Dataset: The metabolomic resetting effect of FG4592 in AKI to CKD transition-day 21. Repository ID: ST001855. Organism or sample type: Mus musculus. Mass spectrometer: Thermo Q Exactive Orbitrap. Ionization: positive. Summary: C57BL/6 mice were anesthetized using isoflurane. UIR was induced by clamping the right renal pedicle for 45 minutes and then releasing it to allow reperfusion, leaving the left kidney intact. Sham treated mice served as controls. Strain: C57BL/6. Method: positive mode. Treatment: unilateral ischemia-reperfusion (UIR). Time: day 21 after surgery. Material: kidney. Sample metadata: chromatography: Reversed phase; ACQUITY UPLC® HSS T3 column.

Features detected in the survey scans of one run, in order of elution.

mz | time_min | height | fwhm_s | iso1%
198.2 | 3.10 | 3.2e5 | 7 | -
268.1 | 3.10 | 2.4e5 | 11 | -
187.1 | 3.10 | 2.3e5 | 7 | -
410.3 | 3.12 | 2.5e6 | 13 | 25
196.1 | 3.12 | 1.9e6 | 9 | -
202.2 | 3.12 | 1.4e6 | 10 | 13
133.1 | 3.12 | 9.9e5 | 6 | -
119.0 | 3.12 | 3.2e5 | 7 | -
163.0 | 3.12 | 2.6e5 | 44 | -
186.1 | 3.12 | 2.6e5 | 25 | -
86.1 | 3.12 | 2.2e5 | 9 | -
148.1 | 3.12 | 2.1e5 | 14 | -
143.1 | 3.12 | 2.0e5 | 7 | -
282.1 | 3.12 | 2.0e5 | 9 | -
102.1 | 3.15 | 1.1e6 | 11 | -
127.1 | 3.15 | 8.9e5 | 9 | -
114.1 | 3.15 | 6.7e5 | 29 | -
115.0 | 3.15 | 5.9e5 | 9 | -
83.1 | 3.15 | 4.7e5 | 19 | -
88.0 | 3.15 | 4.6e5 | 35 | -
133.1 | 3.15 | 4.2e5 | 8 | -
187.1 | 3.15 | 3.2e5 | 13 | -
167.1 | 3.15 | 2.1e5 | 47 | -
276.1 | 3.17 | 2.9e6 | 22 | -
113.0 | 3.17 | 2.3e6 | 9 | -
156.0 | 3.17 | 7.2e5 | 15 | 18
202.1 | 3.17 | 6.8e5 | 6 | -
230.1 | 3.17 | 5.7e5 | 10 | -
137.1 | 3.17 | 4.1e5 | 6 | -
128.0 | 3.17 | 3.6e5 | 58 | -
120.1 | 3.17 | 3.4e5 | 18 | -
99.0 | 3.17 | 2.7e5 | 27 | -
201.1 | 3.17 | 2.0e5 | 7 | -
123.1 | 3.19 | 3.3e6 | 15 | -
171.1 | 3.19 | 2.0e6 | 13 | -
154.0 | 3.19 | 9.4e5 | 7 | -
264.1 | 3.19 | 9.1e5 | 15 | 14
154.0 | 3.19 | 7.7e5 | 7 | -
126.0 | 3.19 | 3.6e5 | 25 | -
98.1 | 3.19 | 3.3e5 | 31 | -
140.0 | 3.19 | 3.0e5 | 10 | -
115.1 | 3.19 | 2.8e5 | 29 | -
147.1 | 3.19 | 2.7e5 | 26 | -
142.0 | 3.19 | 2.3e5 | 34 | -
196.1 | 3.22 | 2.1e6 | 9 | 12
144.1 | 3.22 | 1.0e6 | 19 | -
127.1 | 3.22 | 8.9e5 | 7 | -
130.1 | 3.22 | 8.2e5 | 9 | -
182.1 | 3.22 | 5.7e5 | 10 | -
221.1 | 3.22 | 5.4e5 | 49 | -
99.1 | 3.22 | 4.1e5 | 12 | -
139.0 | 3.22 | 3.4e5 | 25 | -
126.1 | 3.24 | 8.4e5 | 5 | -
258.1 | 3.24 | 3.9e5 | 13 | -
206.0 | 3.24 | 3.8e5 | 10 | -
218.1 | 3.24 | 2.9e5 | 10 | -
221.2 | 3.24 | 2.5e5 | 10 | -
246.1 | 3.24 | 2.2e5 | 15 | -
205.1 | 3.27 | 2.4e6 | 15 | 16
107.1 | 3.27 | 4.8e5 | 7 | -
148.1 | 3.27 | 3.0e5 | 15 | -
135.1 | 3.27 | 2.6e5 | 9 | -
247.1 | 3.27 | 2.1e5 | 7 | -
148.1 | 3.27 | 2.0e5 | 10 | -
133.1 | 3.29 | 2.3e6 | 6 | -
130.1 | 3.29 | 7.9e5 | 22 | -
158.1 | 3.29 | 3.4e5 | 15 | -
190.1 | 3.29 | 3.1e5 | 9 | -
145.0 | 3.32 | 2.5e6 | 25 | -
171.1 | 3.32 | 2.0e6 | 9 | -
99.0 | 3.32 | 3.1e5 | 6 | -
121.1 | 3.32 | 2.9e5 | 23 | -
152.1 | 3.32 | 2.8e5 | 9 | -
143.1 | 3.32 | 2.2e5 | 15 | -
144.1 | 3.34 | 1.5e6 | 9 | -
224.1 | 3.34 | 1.2e6 | 27 | 13
143.0 | 3.34 | 1.1e6 | 23 | -
138.0 | 3.34 | 4.7e5 | 4 | -
221.1 | 3.34 | 4.3e5 | 6 | -
187.1 | 3.34 | 3.6e5 | 18 | -
142.1 | 3.34 | 2.9e5 | 22 | -
112.0 | 3.34 | 2.5e5 | 59 | -
247.1 | 3.34 | 2.2e5 | 7 | -
176.0 | 3.36 | 1.0e6 | 13 | -
160.0 | 3.36 | 9.6e5 | 23 | 12
241.2 | 3.36 | 6.7e5 | 18 | -
326.1 | 3.36 | 5.1e5 | 15 | -
206.1 | 3.36 | 2.4e5 | 15 | -
243.1 | 3.36 | 2.3e5 | 18 | -
113.0 | 3.39 | 3.6e6 | 21 | 7
123.1 | 3.39 | 2.7e6 | 7 | -
128.1 | 3.39 | 1.3e6 | 18 | -
102.1 | 3.39 | 1.2e6 | 34 | -
120.1 | 3.39 | 4.8e5 | 6 | -
121.0 | 3.39 | 3.8e5 | 16 | -
211.1 | 3.39 | 2.1e5 | 21 | -
127.0 | 3.42 | 2.5e6 | 19 | 9
153.0 | 3.42 | 1.7e6 | 9 | -
144.1 | 3.42 | 1.2e6 | 12 | -
138.1 | 3.42 | 4.6e5 | 7 | -
166.1 | 3.42 | 4.4e5 | 7 | -
131.1 | 3.42 | 3.5e5 | 15 | -
158.0 | 3.42 | 3.0e5 | 16 | -
135.1 | 3.42 | 2.5e5 | 18 | -
239.1 | 3.42 | 2.1e5 | 12 | -
113.0 | 3.44 | 4.2e6 | 6 | 6
245.1 | 3.44 | 8.2e5 | 7 | -
151.1 | 3.44 | 6.1e5 | 26 | -
168.1 | 3.44 | 2.1e5 | 25 | -
213.1 | 3.44 | 2.1e5 | 13 | -
153.1 | 3.46 | 4.7e5 | 7 | -
230.1 | 3.46 | 3.0e5 | 19 | -
169.1 | 3.46 | 3.0e5 | 10 | -
327.0 | 3.49 | 4.6e5 | 9 | -
99.1 | 3.49 | 3.8e5 | 13 | -
160.1 | 3.49 | 3.7e5 | 25 | -
179.1 | 3.49 | 2.4e5 | 34 | -
205.1 | 3.52 | 2.7e6 | 18 | -
123.1 | 3.52 | 2.4e6 | 12 | -
171.1 | 3.52 | 1.9e6 | 9 | -
138.1 | 3.52 | 5.4e5 | 20 | -
107.1 | 3.52 | 5.1e5 | 21 | -
237.2 | 3.52 | 5.0e5 | 18 | -
230.1 | 3.52 | 4.9e5 | 7 | -
307.1 | 3.52 | 4.7e5 | 7 | -
125.1 | 3.52 | 2.5e5 | 24 | -
165.1 | 3.54 | 2.6e6 | 6 | 19
153.0 | 3.54 | 1.1e6 | 14 | -
183.1 | 3.54 | 1.0e6 | 13 | -
160.0 | 3.54 | 7.7e5 | 12 | -
154.0 | 3.54 | 5.1e5 | 13 | -
222.1 | 3.54 | 3.4e5 | 28 | -
148.1 | 3.54 | 2.7e5 | 26 | -
147.1 | 3.54 | 2.1e5 | 13 | -
324.2 | 3.56 | 4.3e6 | 26 | -
153.1 | 3.56 | 6.7e5 | 14 | -
146.1 | 3.56 | 3.6e5 | 104 | -
128.1 | 3.56 | 3.4e5 | 11 | -
169.1 | 3.56 | 3.4e5 | 10 | -
142.1 | 3.56 | 2.9e5 | 53 | -
137.1 | 3.56 | 2.9e5 | 10 | -
123.0 | 3.59 | 2.1e6 | 7 | -
90.1 | 3.59 | 9.2e5 | 29 | 10
155.0 | 3.59 | 8.3e5 | 4 | -
156.0 | 3.59 | 7.8e5 | 55 | 16
218.1 | 3.59 | 2.7e5 | 6 | -
213.1 | 3.59 | 2.6e5 | 25 | -
221.2 | 3.59 | 2.5e5 | 32 | -
143.1 | 3.59 | 2.4e5 | 29 | -
170.1 | 3.59 | 2.0e5 | 23 | -
113.0 | 3.61 | 1.7e6 | 6 | -
294.2 | 3.61 | 1.6e6 | 10 | -
224.1 | 3.61 | 8.2e5 | 20 | -
196.1 | 3.61 | 5.8e5 | 9 | -
344.1 | 3.61 | 5.3e5 | 17 | -
121.1 | 3.61 | 4.6e5 | 28 | -
87.1 | 3.61 | 4.3e5 | 9 | -
154.1 | 3.61 | 3.8e5 | 11 | -
478.1 | 3.61 | 3.6e5 | 22 | -
460.2 | 3.61 | 2.9e5 | 9 | -
176.1 | 3.61 | 2.4e5 | 23 | -
163.0 | 3.61 | 2.2e5 | 27 | -
103.0 | 3.61 | 2.1e5 | 32 | -
123.0 | 3.63 | 3.1e6 | 9 | -
147.0 | 3.63 | 2.1e6 | 7 | -
113.0 | 3.63 | 1.7e6 | 6 | -
119.0 | 3.63 | 1.4e6 | 7 | -
166.1 | 3.63 | 7.8e5 | 7 | 17
132.1 | 3.63 | 7.7e5 | 6 | -
237.2 | 3.63 | 4.2e5 | 10 | -
249.1 | 3.63 | 3.5e5 | 20 | 28
121.0 | 3.63 | 3.5e5 | 26 | -
155.1 | 3.63 | 2.4e5 | 4 | -
141.1 | 3.63 | 2.0e5 | 16 | -
205.1 | 3.66 | 2.7e6 | 11 | -
123.1 | 3.66 | 2.3e6 | 7 | -
127.0 | 3.66 | 2.3e6 | 23 | -
171.1 | 3.66 | 1.9e6 | 9 | -
137.1 | 3.66 | 6.1e5 | 9 | -
119.1 | 3.66 | 5.7e5 | 35 | -
129.1 | 3.66 | 4.8e5 | 25 | -
221.1 | 3.66 | 4.8e5 | 31 | -
140.1 | 3.66 | 3.9e5 | 22 | -
322.1 | 3.66 | 3.6e5 | 10 | -
187.1 | 3.66 | 3.2e5 | 12 | -
117.1 | 3.66 | 2.2e5 | 13 | -
159.0 | 3.68 | 1.3e6 | 9 | -
126.1 | 3.68 | 9.0e5 | 29 | -
153.1 | 3.68 | 3.9e5 | 13 | -
110.1 | 3.68 | 3.7e5 | 68 | -
182.1 | 3.71 | 4.3e6 | 6 | 8
145.0 | 3.71 | 2.4e6 | 7 | 18
128.1 | 3.71 | 1.4e6 | 38 | -
144.1 | 3.71 | 1.1e6 | 20 | -
218.1 | 3.71 | 1.0e6 | 9 | -
183.0 | 3.71 | 9.1e5 | 9 | -
136.1 | 3.71 | 7.3e5 | 38 | -
392.3 | 3.71 | 3.1e5 | 276 | -
139.0 | 3.71 | 2.9e5 | 44 | -
155.1 | 3.71 | 2.5e5 | 12 | -
143.0 | 3.73 | 1.0e6 | 46 | -
83.1 | 3.73 | 5.5e5 | 41 | -
158.1 | 3.73 | 4.8e5 | 29 | -
129.1 | 3.73 | 4.6e5 | 128 | -
229.2 | 3.73 | 4.4e5 | 10 | -
120.1 | 3.73 | 3.8e5 | 71 | -
152.1 | 3.73 | 3.5e5 | 31 | -
169.1 | 3.73 | 3.5e5 | 22 | -
88.1 | 3.73 | 3.1e5 | 65 | -
170.1 | 3.73 | 2.3e5 | 77 | -
154.1 | 3.73 | 2.3e5 | 18 | -
127.0 | 3.76 | 2.1e6 | 7 | -
113.0 | 3.76 | 2.0e6 | 7 | -
171.1 | 3.76 | 1.9e6 | 12 | 12
183.0 | 3.76 | 1.2e6 | 13 | -
144.1 | 3.76 | 1.1e6 | 13 | 18
153.0 | 3.76 | 1.0e6 | 10 | -
130.1 | 3.76 | 8.5e5 | 22 | 8
140.0 | 3.76 | 3.9e5 | 7 | -
182.0 | 3.76 | 3.5e5 | 10 | -
98.1 | 3.76 | 3.0e5 | 58 | -
99.0 | 3.76 | 2.8e5 | 22 | -
179.1 | 3.76 | 2.0e5 | 12 | -
123.1 | 3.78 | 2.3e6 | 4 | 8
218.1 | 3.78 | 1.4e6 | 12 | 10
200.0 | 3.78 | 4.9e5 | 7 | -
138.1 | 3.78 | 4.9e5 | 4 | -
99.1 | 3.78 | 4.8e5 | 20 | -
237.2 | 3.78 | 4.7e5 | 12 | -
150.0 | 3.78 | 2.7e5 | 15 | -
204.1 | 3.78 | 2.2e5 | 7 | -
145.0 | 3.81 | 2.4e6 | 7 | -
217.2 | 3.81 | 2.0e6 | 4 | -
153.1 | 3.81 | 4.8e5 | 12 | -
138.0 | 3.81 | 4.7e5 | 10 | -
153.1 | 3.81 | 4.6e5 | 13 | -
187.1 | 3.81 | 2.9e5 | 6 | -
115.1 | 3.81 | 2.6e5 | 9 | -
152.1 | 3.81 | 2.5e5 | 9 | -
119.1 | 3.83 | 5.8e5 | 28 | -
131.1 | 3.83 | 3.4e5 | 44 | -
171.1 | 3.85 | 1.8e6 | 10 | -
131.0 | 3.85 | 4.9e5 | 119 | -
229.1 | 3.85 | 2.5e5 | 10 | 26
155.1 | 3.85 | 2.2e5 | 13 | -
148.1 | 3.85 | 2.1e5 | 10 | -
205.1 | 3.88 | 2.8e6 | 30 | -
145.1 | 3.88 | 2.4e6 | 7 | -
153.0 | 3.88 | 9.2e5 | 4 | -
126.1 | 3.88 | 9.2e5 | 24 | 17
160.0 | 3.88 | 8.9e5 | 18 | 16
115.0 | 3.88 | 6.6e5 | 46 | -
223.1 | 3.88 | 5.9e5 | 204 | -
193.0 | 3.88 | 5.6e5 | 251 | -
140.0 | 3.88 | 3.8e5 | 46 | -
186.1 | 3.88 | 3.6e5 | 25 | -
217.1 | 3.88 | 3.6e5 | 16 | -
140.1 | 3.88 | 3.4e5 | 9 | -
127.0 | 3.90 | 2.2e6 | 15 | 10
144.1 | 3.90 | 9.6e5 | 27 | -
160.1 | 3.90 | 4.3e5 | 32 | -
153.1 | 3.90 | 3.9e5 | 10 | -
174.1 | 3.90 | 2.5e5 | 44 | -
113.0 | 3.93 | 2.0e6 | 37 | -
237.1 | 3.93 | 5.0e5 | 4 | -
152.1 | 3.93 | 3.9e5 | 22 | -
112.1 | 3.93 | 2.5e5 | 40 | -
145.1 | 3.95 | 2.5e6 | 7 | -
127.0 | 3.95 | 2.3e6 | 16 | 10
129.0 | 3.95 | 7.1e5 | 245 | -
264.1 | 3.95 | 5.6e5 | 24 | -
115.1 | 3.95 | 3.0e5 | 13 | -
133.1 | 3.95 | 2.8e5 | 13 | -
103.0 | 3.95 | 2.1e5 | 64 | -
137.0 | 3.98 | 3.4e6 | 6 | 16
159.0 | 3.98 | 1.5e6 | 10 | -
160.1 | 3.98 | 3.6e5 | 29 | -
135.1 | 3.98 | 3.1e5 | 28 | -
123.1 | 4.00 | 1.8e6 | 6 | -
142.0 | 4.00 | 6.3e5 | 9 | -
142.1 | 4.00 | 2.5e5 | 46 | -
101.1 | 4.02 | 1.9e6 | 16 | -
410.3 | 4.02 | 1.4e6 | 10 | 23
176.0 | 4.02 | 8.0e5 | 6 | -
237.2 | 4.02 | 4.7e5 | 7 | -
158.1 | 4.02 | 4.4e5 | 10 | -
152.1 | 4.02 | 2.6e5 | 9 | -
145.0 | 4.05 | 2.6e6 | 9 | -
150.0 | 4.05 | 1.9e6 | 9 | -
132.1 | 4.05 | 7.8e5 | 12 | -
136.0 | 4.05 | 5.4e5 | 179 | -
153.1 | 4.05 | 4.3e5 | 18 | -
246.1 | 4.05 | 3.8e5 | 32 | -
231.2 | 4.05 | 3.6e5 | 12 | -
99.0 | 4.05 | 2.9e5 | 16 | -
169.1 | 4.05 | 2.7e5 | 16 | -
232.0 | 4.05 | 2.0e5 | 13 | -
130.1 | 4.07 | 6.1e5 | 6 | -
99.1 | 4.07 | 4.8e5 | 15 | -
129.1 | 4.07 | 4.3e5 | 9 | -
121.1 | 4.07 | 2.8e5 | 24 | -
122.1 | 4.07 | 2.2e5 | 80 | -
139.0 | 4.07 | 2.1e5 | 24 | -
84.1 | 4.07 | 2.1e5 | 27 | -
135.1 | 4.10 | 2.3e5 | 16 | -
127.0 | 4.12 | 2.5e6 | 16 | -
102.1 | 4.12 | 2.1e6 | 20 | -
116.1 | 4.12 | 1.3e6 | 21 | -
102.1 | 4.12 | 1.2e6 | 37 | -
183.0 | 4.12 | 1.0e6 | 13 | 13
127.1 | 4.12 | 9.7e5 | 15 | -
114.1 | 4.12 | 7.7e5 | 91 | -
146.1 | 4.12 | 5.1e5 | 21 | -
138.1 | 4.12 | 4.7e5 | 8 | -
140.1 | 4.12 | 4.6e5 | 34 | -
166.1 | 4.12 | 4.5e5 | 18 | -
158.0 | 4.12 | 4.5e5 | 28 | -
83.1 | 4.12 | 4.0e5 | 18 | -
158.0 | 4.12 | 2.8e5 | 19 | -
123.1 | 4.15 | 2.2e6 | 8 | 6
107.1 | 4.15 | 6.0e5 | 11 | -
201.0 | 4.15 | 3.9e5 | 149 | -
160.1 | 4.15 | 3.8e5 | 18 | -
206.1 | 4.15 | 3.1e5 | 8 | -
187.1 | 4.15 | 3.1e5 | 9 | -
99.0 | 4.15 | 2.9e5 | 22 | -
148.1 | 4.15 | 2.3e5 | 11 | -
144.1 | 4.18 | 8.8e5 | 14 | -
169.1 | 4.18 | 2.6e5 | 18 | -
139.0 | 4.18 | 2.3e5 | 29 | -
127.0 | 4.20 | 2.2e6 | 12 | -
171.1 | 4.20 | 1.9e6 | 6 | -
104.1 | 4.20 | 1.3e6 | 36 | 5
115.0 | 4.20 | 5.6e5 | 22 | -
140.1 | 4.20 | 2.5e5 | 27 | -
123.1 | 4.23 | 1.7e6 | 6 | 7
138.1 | 4.23 | 5.1e5 | 11 | -
151.1 | 4.23 | 3.9e5 | 6 | -
152.1 | 4.23 | 3.2e5 | 19 | -
182.1 | 4.23 | 2.9e5 | 11 | -
358.1 | 4.23 | 2.6e5 | 16 | -
171.1 | 4.25 | 1.9e6 | 12 | -
160.0 | 4.25 | 8.0e5 | 7 | -
156.0 | 4.25 | 7.2e5 | 16 | -
194.1 | 4.25 | 5.7e5 | 15 | -
107.1 | 4.25 | 4.8e5 | 6 | -
88.0 | 4.25 | 3.5e5 | 16 | -
221.2 | 4.25 | 2.7e5 | 39 | -
156.1 | 4.25 | 2.0e5 | 15 | -
398.1 | 4.28 | 4.9e5 | 13 | -
121.0 | 4.28 | 2.2e5 | 9 | -
205.1 | 4.30 | 2.3e6 | 9 | -
137.1 | 4.30 | 4.2e5 | 22 | -
153.1 | 4.30 | 3.5e5 | 6 | -
182.1 | 4.30 | 3.1e5 | 7 | -
154.1 | 4.30 | 2.2e5 | 34 | -
179.1 | 4.30 | 2.2e5 | 24 | -
122.1 | 4.30 | 2.2e5 | 75 | -
262.0 | 4.30 | 2.0e5 | 10 | -
171.1 | 4.33 | 2.2e6 | 10 | 10
159.0 | 4.33 | 2.0e6 | 166 | -
143.0 | 4.33 | 1.1e6 | 12 | -
199.2 | 4.33 | 9.0e5 | 29 | -
114.1 | 4.33 | 7.6e5 | 71 | -
130.1 | 4.33 | 7.1e5 | 18 | -
187.0 | 4.33 | 6.3e5 | 269 | 15
115.0 | 4.33 | 5.3e5 | 6 | -
129.1 | 4.33 | 4.1e5 | 35 | -
83.1 | 4.33 | 3.8e5 | 29 | -
110.1 | 4.33 | 2.9e5 | 13 | -
154.1 | 4.33 | 2.5e5 | 9 | -
145.0 | 4.35 | 2.6e6 | 22 | 16
205.1 | 4.35 | 2.6e6 | 12 | 13
123.1 | 4.35 | 2.0e6 | 37 | -
113.0 | 4.35 | 1.9e6 | 12 | -
171.1 | 4.35 | 1.9e6 | 6 | 12
128.1 | 4.35 | 1.2e6 | 47 | -
142.0 | 4.35 | 1.0e6 | 75 | -
153.0 | 4.35 | 8.2e5 | 33 | -
107.0 | 4.35 | 6.4e5 | 308 | -
132.0 | 4.35 | 5.9e5 | 27 | -
281.2 | 4.35 | 4.2e5 | 211 | -
158.0 | 4.35 | 4.1e5 | 164 | -
187.1 | 4.35 | 3.2e5 | 13 | -
152.1 | 4.35 | 2.9e5 | 28 | -
112.1 | 4.35 | 2.4e5 | 51 | -
155.1 | 4.35 | 2.3e5 | 21 | -
183.0 | 4.37 | 9.7e5 | 13 | -
126.1 | 4.37 | 8.9e5 | 25 | -
107.1 | 4.37 | 5.5e5 | 7 | -
151.1 | 4.37 | 5.1e5 | 18 | -
166.1 | 4.37 | 4.6e5 | 9 | -
174.1 | 4.37 | 2.4e5 | 50 | -
224.1 | 4.40 | 8.0e5 | 15 | 8
130.1 | 4.40 | 7.2e5 | 7 | -
128.0 | 4.40 | 3.0e5 | 63 | -
113.0 | 4.42 | 1.5e6 | 6 | -
160.0 | 4.42 | 8.8e5 | 10 | -
237.1 | 4.42 | 3.9e5 | 6 | -
144.1 | 4.45 | 9.6e5 | 22 | -
